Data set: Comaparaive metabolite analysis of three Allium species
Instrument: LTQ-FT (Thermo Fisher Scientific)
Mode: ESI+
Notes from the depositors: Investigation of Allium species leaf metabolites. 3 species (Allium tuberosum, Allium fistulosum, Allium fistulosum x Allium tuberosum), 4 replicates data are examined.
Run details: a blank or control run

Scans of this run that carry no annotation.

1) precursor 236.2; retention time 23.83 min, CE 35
166.1:999 86.1:689 87.1:422 151.1:78 221.1:29

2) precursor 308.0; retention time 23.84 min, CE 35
280.0:999 244.0:746 266.0:396 267.0:301 202.0:263 245.1:104 209.0:84 175.1:78 208.1:73 238.0:31

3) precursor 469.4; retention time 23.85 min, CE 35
454.9:999 452.9:877 353.1:793 425.1:771 453.9:718 438.9:515 451.0:454 423.2:454 320.1:373 408.9:365

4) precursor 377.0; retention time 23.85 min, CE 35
309.0:999 308.0:320

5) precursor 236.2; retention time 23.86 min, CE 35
166.1:999 86.1:636 87.1:371 151.1:73 221.1:41

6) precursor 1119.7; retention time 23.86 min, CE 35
1104.8:999 648.3:247 973.4:195 1039.9:66

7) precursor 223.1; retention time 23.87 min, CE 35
207.0:999 209.0:73

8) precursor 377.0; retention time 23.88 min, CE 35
309.0:999 308.0:332 360.9:25

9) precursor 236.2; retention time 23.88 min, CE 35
166.1:999 86.1:574 87.1:311 151.1:82 221.2:34

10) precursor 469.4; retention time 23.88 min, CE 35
454.0:999 454.9:974 353.0:946 453.2:797 451.0:781 425.1:681 438.9:609 408.9:561 354.1:537 320.1:450

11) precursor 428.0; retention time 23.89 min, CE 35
412.0:999 413.0:622 411.1:249 410.0:105 396.2:69 397.1:63 381.3:61 408.9:54 387.0:54 428.4:53

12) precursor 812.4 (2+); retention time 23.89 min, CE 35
737.3:999 680.7:500 738.1:276 789.1:253 666.9:154 1166.5:154 681.5:149 736.4:126 723.6:113 1165.5:99

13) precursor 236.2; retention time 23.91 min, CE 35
166.1:999 86.1:669 87.2:389 151.1:82 221.1:23

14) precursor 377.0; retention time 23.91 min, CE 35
309.0:999 308.0:308

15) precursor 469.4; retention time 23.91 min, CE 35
454.8:999 453.0:680 321.1:638 453.9:632 451.0:563 353.1:509 409.1:481 352.0:427 425.1:369 353.9:259

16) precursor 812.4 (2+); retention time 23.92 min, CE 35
737.5:999 680.7:364 736.8:318 788.9:180 681.4:161 1166.6:130 802.6:110 794.2:105 679.9:104 1165.5:103

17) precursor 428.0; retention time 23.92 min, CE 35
412.0:999 413.1:584 410.3:80 397.1:76 278.0:75 416.8:51 386.7:45 382.1:43 381.2:39 307.9:37

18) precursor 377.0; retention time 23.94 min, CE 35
309.0:999 308.0:421

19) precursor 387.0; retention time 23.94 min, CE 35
371.9:999 354.0:767 351.0:710 368.9:620 355.9:444 370.9:350 353.0:185 367.8:174 350.0:172 355.1:157

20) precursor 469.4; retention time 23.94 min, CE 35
455.0:999 453.9:662 452.9:594 425.1:464 353.0:455 439.0:324 450.9:309 321.2:297 320.2:260 338.2:250

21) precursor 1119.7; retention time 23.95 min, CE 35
1101.5:999 1057.3:929 991.5:874 1103.6:620 1079.8:455

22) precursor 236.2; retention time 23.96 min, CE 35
166.2:999 86.1:628 87.1:351 151.1:86 221.1:35

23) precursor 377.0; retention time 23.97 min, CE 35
309.0:999 308.0:331

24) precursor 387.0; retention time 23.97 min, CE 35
371.9:999 354.0:769 351.0:664 368.9:579 371.1:523 355.9:396 353.0:294 350.1:261 367.8:233 355.1:210

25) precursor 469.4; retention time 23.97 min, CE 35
353.1:999 452.9:775 453.8:723 438.9:694 454.9:616 425.1:385 321.2:326 320.3:315 337.0:283 426.3:240

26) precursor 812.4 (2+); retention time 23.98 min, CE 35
737.2:999 738.0:383 681.1:345 680.3:298 789.1:229 1166.6:162 667.0:122 723.5:122 1165.6:111 794.2:102

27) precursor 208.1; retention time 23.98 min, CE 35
192.1:999 194.1:167 138.1:123 193.1:84 191.1:81 151.2:55 187.2:42 190.1:41 152.2:37 133.1:34

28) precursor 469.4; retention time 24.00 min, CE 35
453.0:999 455.0:779 438.9:739 320.4:629 353.2:619 453.9:614 451.1:559 321.3:551 395.2:499 425.2:478

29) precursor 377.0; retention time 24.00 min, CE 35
309.0:999 308.0:288

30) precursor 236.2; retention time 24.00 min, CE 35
166.2:999 86.1:793 87.2:456 151.2:97 221.2:28

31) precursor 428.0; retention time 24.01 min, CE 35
411.9:999 413.0:712 410.1:103 419.1:103 409.4:89 381.7:88 279.1:78 278.2:69 397.0:63 383.7:51

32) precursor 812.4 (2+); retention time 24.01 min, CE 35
737.2:999 738.0:491 681.1:445 680.3:182 1166.6:158 789.5:136 788.9:136 666.6:114 794.2:93 1165.5:90

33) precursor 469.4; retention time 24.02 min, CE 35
425.2:999 452.9:907 451.2:749 453.8:729 454.9:629 353.0:582 438.9:368 408.6:308 321.2:298 354.1:267

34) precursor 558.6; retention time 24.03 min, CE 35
471.9:999 462.4:802 546.7:206 465.7:144 456.3:111 543.9:105 471.1:102 503.1:96 509.2:92 503.8:82

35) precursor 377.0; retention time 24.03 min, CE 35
309.0:999 308.0:317

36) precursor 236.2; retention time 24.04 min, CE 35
166.1:999 86.1:676 87.1:389 151.1:87 221.1:40

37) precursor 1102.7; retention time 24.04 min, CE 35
666.3:999 665.2:537 1084.7:337 1044.5:273 648.4:243 647.3:171 486.1:107 893.4:106 485.2:80 1074.4:79

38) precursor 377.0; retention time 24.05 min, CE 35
309.0:999 308.0:327

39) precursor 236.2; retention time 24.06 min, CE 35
166.1:999 86.1:649 87.1:320 151.1:87 221.1:49

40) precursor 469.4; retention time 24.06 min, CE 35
453.9:999 353.1:941 454.9:778 452.9:700 425.2:650 451.3:488 321.2:304 409.0:279 423.5:276 439.0:252

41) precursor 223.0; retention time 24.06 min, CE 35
207.0:999 209.1:75

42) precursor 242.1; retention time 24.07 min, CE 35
223.3:999 201.1:791 224.2:663 214.0:491 204.1:476 227.2:474 226.3:469 234.6:446 238.8:378 196.0:342

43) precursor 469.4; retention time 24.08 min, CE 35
454.1:999 453.0:907 454.9:648 451.2:599 353.1:550 320.2:530 409.0:510 439.0:414 425.0:402 354.1:372

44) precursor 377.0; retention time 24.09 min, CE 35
309.0:999 308.0:301

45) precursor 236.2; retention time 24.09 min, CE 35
166.1:999 86.1:749 87.1:406 151.2:93 221.3:29

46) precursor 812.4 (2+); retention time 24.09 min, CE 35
737.6:999 736.9:571 681.1:437 680.4:289 788.9:226 1166.6:165 723.6:137 667.1:135 802.7:134 794.2:133

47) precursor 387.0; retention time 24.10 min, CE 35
372.0:999 354.1:884 351.0:800 368.8:614 356.0:475 371.1:439 367.9:258 353.1:229 350.0:205 355.1:158

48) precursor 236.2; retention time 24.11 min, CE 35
166.1:999 86.1:709 87.1:386 151.1:89 221.1:24

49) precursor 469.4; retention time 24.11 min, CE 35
453.1:999 454.0:794 455.0:710 353.1:648 451.2:587 425.1:410 320.1:409 438.9:304 409.0:256 452.5:250

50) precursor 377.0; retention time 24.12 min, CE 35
309.1:999 308.0:360 361.0:23

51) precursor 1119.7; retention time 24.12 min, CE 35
1102.9:999 1102.1:905 988.1:864 1055.1:697

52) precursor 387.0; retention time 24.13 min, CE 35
371.9:999 354.1:861 351.0:721 371.1:656 368.8:649 356.0:492 353.0:335 350.0:309 367.8:270 355.0:189

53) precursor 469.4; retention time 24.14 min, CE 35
453.1:999 454.9:735 353.0:726 451.0:662 453.9:496 425.2:495 438.9:448 321.2:389 422.8:332 320.3:324

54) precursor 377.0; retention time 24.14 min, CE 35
309.0:999 308.0:335 361.0:22

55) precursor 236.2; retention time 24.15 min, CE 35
166.1:999 86.1:676 87.1:365 151.1:89 221.2:25

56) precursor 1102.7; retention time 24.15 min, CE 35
666.2:999 665.2:717 1084.6:328 648.4:296 1044.4:277 486.4:272 647.3:189 892.4:162 485.3:155 607.3:108

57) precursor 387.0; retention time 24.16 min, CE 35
372.0:999 354.0:885 351.0:759 368.8:594 355.9:524 371.1:484 353.0:276 367.9:264 349.9:223 339.0:181

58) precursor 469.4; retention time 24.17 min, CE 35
455.0:999 453.7:919 453.0:710 353.1:696 439.1:690 321.2:680 425.1:661 451.0:647 408.4:384 426.0:322

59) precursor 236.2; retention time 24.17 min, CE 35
166.1:999 86.1:708 87.2:338 151.2:92 221.2:32

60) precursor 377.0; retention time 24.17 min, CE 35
309.0:999 307.9:335
